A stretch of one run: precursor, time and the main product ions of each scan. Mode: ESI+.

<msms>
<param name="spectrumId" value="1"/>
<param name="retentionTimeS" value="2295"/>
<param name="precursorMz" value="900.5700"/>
<msms>
  <peak mz="219.0108" intensity="41.1"/>
  <peak mz="412.2781" intensity="40.2"/>
  <peak mz="500.4004" intensity="54.3"/>
  <peak mz="503.3120" intensity="38.7"/>
  <peak mz="597.2743" intensity="31.8"/>
  <peak mz="617.7972" intensity="33.4"/>
  <peak mz="621.4302" intensity="100.0"/>
  <peak mz="657.0111" intensity="39.1"/>
  <peak mz="687.2581" intensity="31.0"/>
  <peak mz="811.1866" intensity="32.2"/>
  <peak mz="856.5577" intensity="69.6"/>
  <peak mz="859.7968" intensity="32.4"/>
  <peak mz="868.3491" intensity="47.6"/>
  <peak mz="882.8296" intensity="57.9"/>
</msms>
</msms>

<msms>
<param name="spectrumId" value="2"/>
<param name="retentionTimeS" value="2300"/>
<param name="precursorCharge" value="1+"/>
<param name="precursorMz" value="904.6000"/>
<msms>
  <peak mz="487.2680" intensity="8.2"/>
  <peak mz="621.4670" intensity="7.7"/>
  <peak mz="633.6790" intensity="5.6"/>
  <peak mz="634.5254" intensity="5.3"/>
  <peak mz="669.3684" intensity="4.6"/>
  <peak mz="680.6249" intensity="5.5"/>
  <peak mz="756.4388" intensity="5.5"/>
  <peak mz="787.4727" intensity="4.5"/>
  <peak mz="810.4467" intensity="4.4"/>
  <peak mz="860.7781" intensity="6.4"/>
  <peak mz="869.8004" intensity="15.2"/>
  <peak mz="876.5312" intensity="5.4"/>
  <peak mz="887.6348" intensity="100.0"/>
  <peak mz="888.3523" intensity="8.2"/>
</msms>
</msms>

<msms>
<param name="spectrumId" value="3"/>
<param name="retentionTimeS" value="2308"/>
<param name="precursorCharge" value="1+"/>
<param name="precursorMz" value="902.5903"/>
<msms>
  <peak mz="369.3435" intensity="30.9"/>
  <peak mz="433.2520" intensity="21.4"/>
  <peak mz="471.1939" intensity="25.0"/>
  <peak mz="602.4624" intensity="21.8"/>
  <peak mz="603.7297" intensity="100.0"/>
  <peak mz="621.4484" intensity="23.8"/>
  <peak mz="641.6969" intensity="16.8"/>
  <peak mz="679.6252" intensity="22.5"/>
  <peak mz="713.1414" intensity="12.0"/>
  <peak mz="799.6161" intensity="11.9"/>
  <peak mz="839.4324" intensity="13.5"/>
  <peak mz="857.5587" intensity="15.5"/>
  <peak mz="884.9980" intensity="11.5"/>
  <peak mz="885.8174" intensity="97.7"/>
</msms>
</msms>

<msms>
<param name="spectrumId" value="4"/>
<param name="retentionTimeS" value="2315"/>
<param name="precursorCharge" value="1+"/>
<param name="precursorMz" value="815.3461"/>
<msms>
  <peak mz="194.9559" intensity="100.0"/>
  <peak mz="219.1459" intensity="6.4"/>
  <peak mz="311.2133" intensity="6.3"/>
  <peak mz="797.5803" intensity="28.7"/>
  <peak mz="798.6689" intensity="9.4"/>
</msms>
</msms>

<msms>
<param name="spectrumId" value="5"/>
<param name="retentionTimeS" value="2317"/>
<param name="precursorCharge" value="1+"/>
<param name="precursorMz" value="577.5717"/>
<msms>
  <peak mz="282.2541" intensity="88.9"/>
  <peak mz="294.2155" intensity="7.5"/>
  <peak mz="296.2173" intensity="100.0"/>
  <peak mz="297.0435" intensity="5.5"/>
  <peak mz="386.4425" intensity="7.5"/>
  <peak mz="458.1558" intensity="5.0"/>
  <peak mz="517.4523" intensity="10.8"/>
  <peak mz="524.5363" intensity="5.8"/>
  <peak mz="532.6807" intensity="5.1"/>
  <peak mz="542.3657" intensity="5.6"/>
  <peak mz="559.0888" intensity="12.5"/>
  <peak mz="559.8550" intensity="16.4"/>
  <peak mz="560.6057" intensity="9.1"/>
  <peak mz="568.6051" intensity="10.0"/>
</msms>
</msms>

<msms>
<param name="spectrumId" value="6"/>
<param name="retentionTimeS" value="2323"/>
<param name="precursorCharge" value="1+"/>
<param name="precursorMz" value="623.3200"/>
<msms>
  <peak mz="147.1178" intensity="2.7"/>
  <peak mz="148.1214" intensity="1.4"/>
  <peak mz="189.1650" intensity="1.1"/>
  <peak mz="190.1683" intensity="0.8"/>
  <peak mz="244.9989" intensity="2.0"/>
  <peak mz="295.1116" intensity="1.0"/>
  <peak mz="296.1158" intensity="1.1"/>
  <peak mz="377.0945" intensity="2.0"/>
  <peak mz="378.0983" intensity="1.9"/>
  <peak mz="379.0998" intensity="1.0"/>
  <peak mz="433.1573" intensity="10.0"/>
  <peak mz="434.1604" intensity="18.3"/>
  <peak mz="435.1630" intensity="11.4"/>
  <peak mz="623.3219" intensity="100.0"/>
</msms>
</msms>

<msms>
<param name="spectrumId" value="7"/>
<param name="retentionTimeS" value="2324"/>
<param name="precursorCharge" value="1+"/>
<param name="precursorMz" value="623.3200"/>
<msms>
  <peak mz="271.2123" intensity="7.0"/>
  <peak mz="272.1976" intensity="9.6"/>
  <peak mz="335.1701" intensity="6.6"/>
  <peak mz="336.1742" intensity="10.3"/>
  <peak mz="337.1676" intensity="6.9"/>
  <peak mz="361.0726" intensity="6.0"/>
  <peak mz="417.1451" intensity="34.1"/>
  <peak mz="433.1196" intensity="20.5"/>
  <peak mz="434.1470" intensity="31.7"/>
  <peak mz="435.1993" intensity="11.7"/>
  <peak mz="510.1788" intensity="21.9"/>
  <peak mz="511.1922" intensity="34.5"/>
  <peak mz="566.3101" intensity="31.5"/>
  <peak mz="567.2487" intensity="100.0"/>
</msms>
</msms>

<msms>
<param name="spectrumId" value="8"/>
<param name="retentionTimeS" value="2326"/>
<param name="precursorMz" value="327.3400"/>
<msms>
  <peak mz="81.1061" intensity="4.6"/>
  <peak mz="123.1342" intensity="4.6"/>
  <peak mz="137.0645" intensity="4.5"/>
  <peak mz="175.0323" intensity="9.5"/>
  <peak mz="250.9775" intensity="100.0"/>
  <peak mz="251.9745" intensity="6.1"/>
  <peak mz="253.3113" intensity="20.6"/>
  <peak mz="271.2845" intensity="33.3"/>
  <peak mz="309.3121" intensity="11.4"/>
  <peak mz="310.3554" intensity="6.3"/>
</msms>
</msms>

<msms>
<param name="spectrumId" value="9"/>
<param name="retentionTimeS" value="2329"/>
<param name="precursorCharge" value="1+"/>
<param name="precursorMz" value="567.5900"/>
<msms>
  <peak mz="283.3503" intensity="6.4"/>
  <peak mz="284.2815" intensity="100.0"/>
  <peak mz="285.1800" intensity="5.6"/>
  <peak mz="495.4531" intensity="11.9"/>
  <peak mz="511.2769" intensity="15.7"/>
  <peak mz="549.4893" intensity="9.6"/>
</msms>
</msms>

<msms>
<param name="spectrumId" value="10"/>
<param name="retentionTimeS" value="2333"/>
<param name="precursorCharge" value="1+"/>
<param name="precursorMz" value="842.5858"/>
<msms>
  <peak mz="387.9058" intensity="43.3"/>
  <peak mz="489.5209" intensity="45.5"/>
  <peak mz="499.9756" intensity="48.2"/>
  <peak mz="646.9568" intensity="42.1"/>
  <peak mz="722.4966" intensity="37.2"/>
  <peak mz="742.6584" intensity="52.7"/>
  <peak mz="772.0400" intensity="100.0"/>
  <peak mz="779.4359" intensity="44.5"/>
  <peak mz="782.7139" intensity="43.5"/>
  <peak mz="795.8441" intensity="65.4"/>
  <peak mz="814.5063" intensity="37.5"/>
  <peak mz="825.6664" intensity="68.2"/>
  <peak mz="834.2405" intensity="100.0"/>
  <peak mz="837.8624" intensity="49.5"/>
</msms>
</msms>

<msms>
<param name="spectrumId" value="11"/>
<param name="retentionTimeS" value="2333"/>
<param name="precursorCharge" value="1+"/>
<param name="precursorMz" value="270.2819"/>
<msms>
  <peak mz="158.1552" intensity="24.7"/>
  <peak mz="270.2815" intensity="100.0"/>
</msms>
</msms>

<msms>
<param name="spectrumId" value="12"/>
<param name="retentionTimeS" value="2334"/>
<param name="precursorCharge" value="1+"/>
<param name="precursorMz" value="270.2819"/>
<msms>
  <peak mz="71.0954" intensity="13.8"/>
  <peak mz="85.1033" intensity="4.7"/>
  <peak mz="158.0700" intensity="100.0"/>
  <peak mz="212.0091" intensity="6.3"/>
  <peak mz="252.2171" intensity="15.4"/>
  <peak mz="253.2810" intensity="19.5"/>
</msms>
</msms>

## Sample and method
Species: Mus musculus
Instrument: LTQ Orbitrap Velos
Preparation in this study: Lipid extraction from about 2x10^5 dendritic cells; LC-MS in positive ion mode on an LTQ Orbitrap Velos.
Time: 4 h
Material: dendritic cells
Treatment: mock inoculum
Method: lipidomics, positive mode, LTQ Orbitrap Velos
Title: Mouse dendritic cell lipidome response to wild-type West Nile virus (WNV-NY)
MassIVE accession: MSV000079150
